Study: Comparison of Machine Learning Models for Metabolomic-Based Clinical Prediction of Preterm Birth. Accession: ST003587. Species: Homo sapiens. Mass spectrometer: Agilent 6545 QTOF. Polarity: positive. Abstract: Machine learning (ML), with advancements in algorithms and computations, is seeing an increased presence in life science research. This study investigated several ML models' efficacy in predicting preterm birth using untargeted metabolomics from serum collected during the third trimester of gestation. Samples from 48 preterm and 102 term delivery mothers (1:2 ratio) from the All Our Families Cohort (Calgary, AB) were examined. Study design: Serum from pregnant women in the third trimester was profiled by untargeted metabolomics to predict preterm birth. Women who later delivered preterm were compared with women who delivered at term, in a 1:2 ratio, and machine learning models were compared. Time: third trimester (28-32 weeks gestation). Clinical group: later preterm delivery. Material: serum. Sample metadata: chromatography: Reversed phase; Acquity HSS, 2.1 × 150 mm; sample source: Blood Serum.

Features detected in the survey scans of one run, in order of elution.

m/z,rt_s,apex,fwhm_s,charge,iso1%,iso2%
157.083,44,1.6e3,15,-,-,-
149.953,44,7.0e2,3,-,-,-
91.014,45,2.0e3,4,-,-,-
126.999,45,1.5e3,3,-,-,-
73.532,45,2.9e3,3,-,-,-
68.982,45,1.0e3,3,-,-,-
66.018,45,7.7e2,3,-,-,-
146.081,46,6.6e2,2,-,-,-
130.086,46,2.8e3,2,-,-,-
133.097,46,2.1e3,2,-,-,-
116.070,46,1.7e3,2,-,-,-
309.164,46,1.6e3,2,-,-,-
295.149,46,1.0e3,2,-,-,-
156.077,47,1.2e3,4,-,-,-
310.186,47,1.0e3,3,-,-,-
204.956,47,6.6e2,2,-,-,-
169.095,47,1.5e3,4,-,-,-
243.941,47,6.8e2,2,-,-,-
189.160,47,3.6e3,4,-,-,-
272.944,47,1.1e3,2,-,-,-
212.040,47,8.5e2,4,-,-,-
161.128,47,7.4e2,4,-,-,-
170.092,48,1.1e3,5,-,-,-
177.060,48,1.4e3,3,-,-,-
327.050,49,2.2e3,3,-,-,-
287.069,49,6.8e2,3,-,-,-
259.063,49,8.7e2,3,-,-,-
600.880,49,7.8e2,2,-,-,-
906.823,49,3.3e3,3,-,-,-
974.810,49,2.0e3,2,-,-,-
668.867,49,1.1e3,2,-,-,-
736.854,49,1.1e3,2,-,-,-
804.842,49,9.0e2,2,-,-,-
164.919,49,6.1e2,1,-,-,-
242.924,50,3.0e3,3,-,-,-
448.178,50,2.1e3,1,-,-,-
378.898,50,7.9e2,3,-,-,-
446.886,50,7.0e2,3,-,-,-
605.180,50,4.0e3,3,-,-,-
484.052,50,3.5e3,2,-,-,-
552.039,50,1.1e3,2,-,-,-
420.883,50,3.5e3,2,-,-,-
221.018,50,3.2e3,3,-,-,-
488.870,50,2.4e3,1,-,-,-
556.857,50,2.1e3,1,-,-,-
624.845,50,1.8e3,1,-,-,-
692.832,50,1.6e3,1,-,-,-
218.919,51,4.4e3,2,-,-,-
352.896,51,2.8e3,2,-,-,-
284.908,51,1.1e3,2,-,-,-
478.841,51,9.4e2,1,-,-,-
546.829,51,9.0e2,1,-,-,-
354.893,51,8.9e2,1,-,-,-
410.854,51,1.3e3,1,-,-,-
342.867,51,9.0e2,2,-,-,-
412.851,51,7.4e2,1,-,-,-
406.036,51,6.9e2,3,-,-,-
232.896,51,6.9e2,2,-,-,-
402.823,51,6.5e2,2,-,-,-
274.880,52,6.3e2,3,-,-,-
206.893,52,2.1e3,3,-,-,-
317.157,52,2.6e3,2,-,-,-
208.891,53,1.2e3,3,-,-,-
266.849,53,6.1e2,3,-,-,-
264.852,53,6.1e2,2,-,-,-
184.094,54,3.7e3,5,-,-,-
383.114,54,1.6e3,8,-,-,-
219.026,54,1.0e3,5,-,-,-
60.080,54,6.1e2,9,-,-,-
193.155,55,1.6e3,2,-,-,-
372.736,55,1.4e3,4,-,-,-
258.817,55,1.4e3,4,-,-,-
314.778,55,1.2e3,4,-,-,-
432.691,55,9.7e2,4,-,-,-
151.144,55,8.1e2,2,-,-,-
312.781,55,7.9e2,3,-,-,-
370.739,55,7.8e2,4,-,-,-
106.086,55,7.3e2,7,-,-,-
198.862,55,1.7e3,4,-,-,-
96.922,55,9.5e2,4,-,-,-
173.114,55,9.0e2,11,-,-,-
189.133,55,7.1e2,5,-,-,-
490.650,55,6.9e2,3,-,-,-
256.820,55,3.2e3,4,-,-,-
196.864,55,1.6e3,4,-,-,-
94.064,55,1.5e3,5,-,-,-
82.945,55,1.2e3,5,-,-,-
374.733,55,1.2e3,4,-,-,-
430.695,55,9.4e2,4,-,-,-
316.775,55,7.4e2,4,-,-,-
154.058,55,7.0e2,8,-,-,-
254.823,56,2.2e3,4,-,-,-
396.007,56,1.1e3,7,-,-,-
318.968,56,8.1e2,7,-,-,-
80.947,56,3.4e3,8,-,-,-
261.010,56,9.3e2,6,-,-,-
376.927,56,7.5e2,6,-,-,-
320.965,56,6.0e2,7,-,-,-
230.952,56,6.5e2,4,-,-,-
453.965,57,6.7e2,7,-,-,-
219.169,57,7.0e2,4,-,-,-
214.141,57,3.8e3,3,-,-,-
277.213,57,9.5e2,3,-,-,-
455.962,57,6.6e2,7,-,-,-
74.096,57,6.5e2,5,-,-,-
143.118,58,1.3e3,6,-,-,-
276.216,58,1.3e3,5,-,-,-
251.195,58,1.1e3,3,-,-,-
176.127,58,1.1e3,9,-,-,-
99.092,58,7.2e2,4,-,-,-
209.186,58,7.1e2,3,-,-,-
156.100,58,6.8e2,7,-,-,-
158.117,58,4.3e3,7,1,10,-
174.149,58,3.6e3,7,-,-,-
116.106,58,1.4e3,6,-,-,-
162.050,58,1.0e3,4,-,-,-
302.125,58,8.8e2,7,-,-,-
398.004,58,7.3e2,8,-,-,-
208.154,58,1.5e3,5,-,-,-
154.084,58,1.3e3,8,-,-,-
158.153,58,1.2e3,7,-,-,-
215.139,58,1.1e3,8,-,-,-
270.957,58,1.1e3,5,-,-,-
123.091,58,9.2e2,6,-,-,-
184.107,58,7.8e2,6,-,-,-
215.175,59,9.3e2,5,-,-,-
169.058,59,8.7e2,10,-,-,-
180.100,59,2.0e3,6,-,-,-
175.118,59,1.4e3,14,-,-,-
178.086,59,7.9e2,8,-,-,-
205.067,59,6.2e2,2,-,-,-
227.125,59,4.6e3,8,1,12,-
241.154,59,2.4e3,8,-,-,-
60.055,59,1.8e3,12,-,-,-
177.134,59,1.2e3,9,-,-,-
147.076,60,1.6e3,11,-,-,-
160.036,60,1.5e3,9,-,-,-
141.067,60,1.3e3,9,-,-,-
317.157,60,1.1e3,6,-,-,-
320.157,60,1.0e3,8,-,-,-
172.040,60,1.0e3,8,-,-,-
164.091,60,6.1e2,9,-,-,-
102.091,60,8.0e2,9,-,-,-
182.081,60,2.3e3,9,1,12,-
136.075,60,6.2e2,7,-,-,-
178.107,61,2.2e3,10,-,-,-
110.071,61,8.1e2,10,-,-,-
174.013,61,7.6e2,5,-,-,-
240.083,61,9.6e2,10,-,-,-
167.088,61,7.0e2,11,-,-,-
174.114,61,6.9e2,6,-,-,-
213.123,61,3.9e3,7,1,15,-
219.083,61,7.6e2,9,-,-,-
262.127,61,7.5e2,9,-,-,-
209.089,61,7.1e2,9,-,-,-
98.096,61,6.7e2,8,-,-,-
199.113,62,3.7e3,8,-,-,-
186.112,62,1.7e3,8,-,-,-
220.117,62,1.2e3,9,-,-,-
156.138,62,8.5e2,9,-,-,-
217.154,62,7.0e2,9,-,-,-
244.078,62,6.1e2,9,-,-,-
230.063,62,6.0e2,9,-,-,-
198.073,62,1.5e3,11,-,-,-
120.065,62,1.3e3,12,-,-,-
146.092,62,1.2e3,8,-,-,-
208.069,62,1.1e3,8,-,-,-
142.047,62,9.2e2,9,-,-,-
128.070,62,7.2e2,13,-,-,-
152.031,62,6.9e2,10,-,-,-
130.086,62,4.8e3,8,1,8,-
214.070,62,3.2e3,9,-,-,-
188.128,62,1.6e3,8,-,-,-
160.097,62,8.5e2,10,-,-,-
204.123,62,8.0e2,9,-,-,-
169.035,63,3.8e3,8,1,15,-
150.058,63,2.1e3,9,-,-,-
291.104,63,1.5e3,8,-,-,-
216.097,63,8.7e2,7,-,-,-
229.119,63,8.3e2,8,-,-,-
152.069,63,8.0e2,7,-,-,-
260.113,63,1.5e3,11,-,-,-
231.083,63,1.1e3,11,-,-,-
187.108,63,7.5e2,7,-,-,-
127.047,63,3.2e3,8,-,-,-
90.091,63,1.7e3,21,-,-,-
192.086,63,1.7e3,11,-,-,-
156.063,63,1.4e3,9,-,-,-
188.092,63,1.0e3,11,-,-,-
289.088,63,9.4e2,12,-,-,-
202.107,63,9.3e2,8,-,-,-
170.079,63,8.6e2,11,-,-,-
159.027,63,7.5e2,8,-,-,-
190.107,64,1.2e3,9,-,-,-
200.089,64,9.9e2,10,-,-,-
184.058,64,7.7e2,12,-,-,-
173.042,64,7.0e2,10,-,-,-
228.084,65,8.2e2,12,-,-,-
70.065,65,7.4e2,10,-,-,-
212.089,65,6.3e2,11,-,-,-
146.081,66,7.7e2,9,-,-,-
175.047,66,9.8e2,8,-,-,-
294.153,67,6.4e2,9,-,-,-
86.096,68,2.4e3,7,-,-,-
98.984,68,1.5e3,9,-,-,-
154.047,69,2.9e3,9,-,-,-
223.049,69,1.0e3,9,-,-,-
131.929,69,1.0e3,8,-,-,-
202.060,69,6.0e2,9,-,-,-
156.036,70,1.2e3,8,-,-,-
321.015,70,9.4e2,7,-,-,-
182.950,70,8.7e2,9,-,-,-
120.014,70,6.1e2,7,-,-,-
194.556,71,9.2e2,6,-,-,-
164.920,71,7.8e2,9,-,-,-
104.039,71,1.2e3,7,-,-,-
112.530,71,3.0e3,7,-,-,-
238.013,71,1.9e3,7,-,-,-
188.000,71,1.1e3,7,-,-,-
209.059,72,2.0e3,8,-,-,-
94.017,72,6.5e2,7,-,-,-
103.022,72,2.4e3,8,-,-,-
81.009,73,9.0e2,6,-,-,-
158.962,73,6.0e2,4,-,-,-
114.025,73,1.2e3,6,-,-,-
94.504,73,1.1e3,6,-,-,-
286.044,73,9.6e2,5,-,-,-
132.004,73,6.5e2,3,-,-,-
269.053,74,3.4e3,5,1,9,-
215.069,74,1.3e3,3,-,-,-
86.517,74,1.3e3,5,-,-,-
193.997,74,1.0e3,6,-,-,-
85.498,74,6.4e2,5,-,-,-
88.932,74,6.0e2,6,-,-,-
137.019,74,5.9e2,5,-,-,-
113.963,74,2.3e3,6,-,-,-
192.979,74,2.2e3,5,-,-,-
126.054,74,1.5e3,8,-,-,-
154.084,74,1.1e3,10,-,-,-
156.063,75,1.8e3,9,-,-,-
313.079,75,1.7e3,2,-,-,-
196.042,75,1.5e3,2,-,-,-
391.075,75,1.1e3,6,-,-,-
140.031,75,1.0e3,5,-,-,-
324.127,75,7.9e2,3,-,-,-
149.046,75,6.1e2,2,-,-,-
205.067,75,2.1e3,4,-,-,-
219.083,75,1.8e3,7,-,-,-
302.120,75,1.7e3,3,1,14,-
315.001,75,8.6e2,6,-,-,-
263.108,75,8.0e2,6,-,-,-
303.030,75,7.2e2,6,-,-,-
111.020,75,6.4e2,4,-,-,-
284.169,75,1.8e3,2,-,-,-
267.058,75,1.6e3,3,-,-,-
230.063,75,1.5e3,4,-,-,-
172.040,75,1.4e3,7,-,-,-
293.169,75,1.4e3,3,-,-,-
156.101,75,1.1e3,5,-,-,-
260.159,75,1.0e3,3,-,-,-
143.032,75,1.0e3,10,-,-,-
231.046,75,1.0e3,4,-,-,-
312.110,75,1.0e3,3,-,-,-
98.096,75,9.9e2,4,-,-,-
194.619,75,9.8e2,3,-,-,-
201.123,75,9.8e2,3,-,-,-
167.090,75,9.8e2,4,-,-,-
247.129,75,9.2e2,3,-,-,-
269.159,75,7.4e2,4,-,-,-
245.074,75,7.0e2,3,-,-,-
246.098,75,6.9e2,4,-,-,-
217.126,75,6.7e2,3,-,-,-
677.234,75,6.4e2,3,-,-,-
217.154,75,6.1e2,4,-,-,-
148.096,76,3.9e3,4,-,-,-
218.102,76,3.9e3,4,-,-,-
186.112,76,3.5e3,4,-,-,-
146.091,76,2.5e3,4,-,-,-
176.091,76,2.5e3,3,-,-,-
204.063,76,2.2e3,4,-,-,-
104.052,76,2.2e3,4,-,-,-
215.138,76,2.2e3,4,-,-,-
96.044,76,2.0e3,5,-,-,-
187.108,76,1.8e3,4,-,-,-
152.031,76,1.7e3,5,-,-,-
116.106,76,1.6e3,4,-,-,-
160.107,76,1.6e3,6,-,-,-
126.065,76,1.5e3,4,-,-,-
203.138,76,1.5e3,4,-,-,-
318.078,76,1.4e3,4,-,-,-
219.098,76,1.4e3,3,-,-,-
147.076,76,1.3e3,5,-,-,-
386.200,76,1.3e3,2,-,-,-
146.117,76,1.3e3,4,-,-,-
254.123,76,1.3e3,2,1,28,-
337.062,76,1.2e3,3,-,-,-
388.228,76,1.1e3,3,-,-,-
102.055,76,1.1e3,4,-,-,-
142.086,76,1.1e3,3,-,-,-
200.125,76,1.0e3,4,-,-,-
176.127,76,1.0e3,3,-,-,-
102.127,76,1.0e3,3,-,-,-
357.164,76,8.8e2,3,-,-,-
172.133,76,8.7e2,5,-,-,-
174.077,76,8.4e2,4,-,-,-
171.112,76,8.1e2,4,-,-,-
143.117,76,8.0e2,3,-,-,-
234.132,76,7.7e2,3,-,-,-
259.128,76,7.7e2,3,-,-,-
305.082,76,7.5e2,3,-,-,-
203.103,76,7.1e2,3,-,-,-
157.097,76,7.0e2,4,-,-,-
326.122,76,6.9e2,3,-,-,-
230.111,76,6.9e2,3,-,-,-
348.163,76,6.7e2,2,-,-,-
308.132,76,6.5e2,5,-,-,-
102.091,76,6.1e2,4,-,-,-
56.049,76,6.1e2,4,-,-,-
103.054,76,5.9e2,3,-,-,-
158.117,76,4.1e3,3,-,-,-
95.049,76,4.0e3,3,-,-,-
180.101,76,3.3e3,3,1,12,-
216.097,76,2.8e3,3,-,-,-
344.132,76,2.7e3,3,1,21,-
260.112,76,2.7e3,3,1,15,-
318.118,76,2.5e3,2,1,20,-
153.040,76,2.4e3,3,-,-,-
198.112,76,2.1e3,5,-,-,-
191.018,76,2.1e3,3,-,-,-
204.123,76,1.9e3,5,-,-,-
128.070,76,1.8e3,5,-,-,-
138.090,76,1.8e3,3,-,-,-
227.138,76,1.7e3,4,-,-,-
110.059,76,1.6e3,4,-,-,-
171.148,76,1.4e3,4,-,-,-
232.118,76,1.3e3,4,-,-,-
139.075,76,1.3e3,4,-,-,-
100.075,76,1.3e3,5,-,-,-
158.091,76,1.2e3,3,-,-,-
216.122,76,1.1e3,3,-,-,-
227.102,76,1.1e3,3,-,-,-
172.096,76,1.1e3,4,-,-,-
359.044,76,1.1e3,3,-,-,-
124.086,76,1.0e3,5,-,-,-
84.044,76,9.8e2,3,-,-,-
450.195,76,9.1e2,2,-,-,-
162.076,76,9.1e2,3,-,-,-
170.080,76,9.0e2,5,-,-,-
234.097,76,9.0e2,3,-,-,-
222.132,76,8.8e2,3,-,-,-
326.242,76,8.7e2,3,-,-,-
170.117,76,8.2e2,4,-,-,-
242.101,76,7.4e2,5,-,-,-
204.086,76,7.2e2,3,-,-,-
299.195,76,7.0e2,3,-,-,-
250.127,76,6.9e2,3,-,-,-
196.096,76,6.9e2,4,-,-,-
190.143,76,6.8e2,3,-,-,-
292.137,76,6.5e2,3,-,-,-
310.221,76,6.4e2,3,-,-,-
467.056,76,6.2e2,4,-,-,-
159.027,76,4.7e3,9,-,-,-
217.067,76,3.9e3,8,-,-,-
166.085,76,3.8e3,5,-,-,-
276.215,76,3.7e3,4,1,13,-
231.083,76,3.5e3,9,1,10,-
175.108,76,3.4e3,4,-,-,-
188.128,76,3.4e3,4,-,-,-
276.143,76,3.3e3,4,1,20,-
215.175,76,3.2e3,4,1,11,-
153.064,76,2.4e3,5,-,-,-
186.148,76,2.4e3,4,1,12,-
188.091,76,2.3e3,4,-,-,-
311.195,76,1.9e3,5,1,21,-
244.127,76,1.6e3,4,-,-,-
152.069,76,1.5e3,4,-,-,-
287.650,76,1.4e3,4,2,43,-
114.054,76,1.3e3,6,-,-,-
214.107,76,1.2e3,4,-,-,-
206.138,76,1.2e3,4,-,-,-
226.107,76,1.1e3,5,-,-,-
247.078,76,1.1e3,8,-,-,-
210.112,76,9.3e2,4,-,-,-
328.221,76,8.9e2,3,-,-,-
132.065,76,8.8e2,5,-,-,-
184.107,76,8.5e2,3,-,-,-
217.097,76,8.5e2,4,-,-,-
219.133,76,8.0e2,4,-,-,-
248.112,76,7.2e2,3,-,-,-
230.138,76,7.1e2,4,-,-,-
269.113,76,6.9e2,3,-,-,-
381.135,76,6.9e2,3,-,-,-
260.042,76,6.6e2,4,-,-,-
206.101,76,6.4e2,3,-,-,-
297.179,76,6.1e2,3,-,-,-
228.122,76,5.9e2,4,-,-,-
241.154,77,2.8e3,8,1,18,-
174.122,77,2.5e3,4,-,-,-
299.029,77,2.1e3,6,-,-,-
124.075,77,1.8e3,5,-,-,-
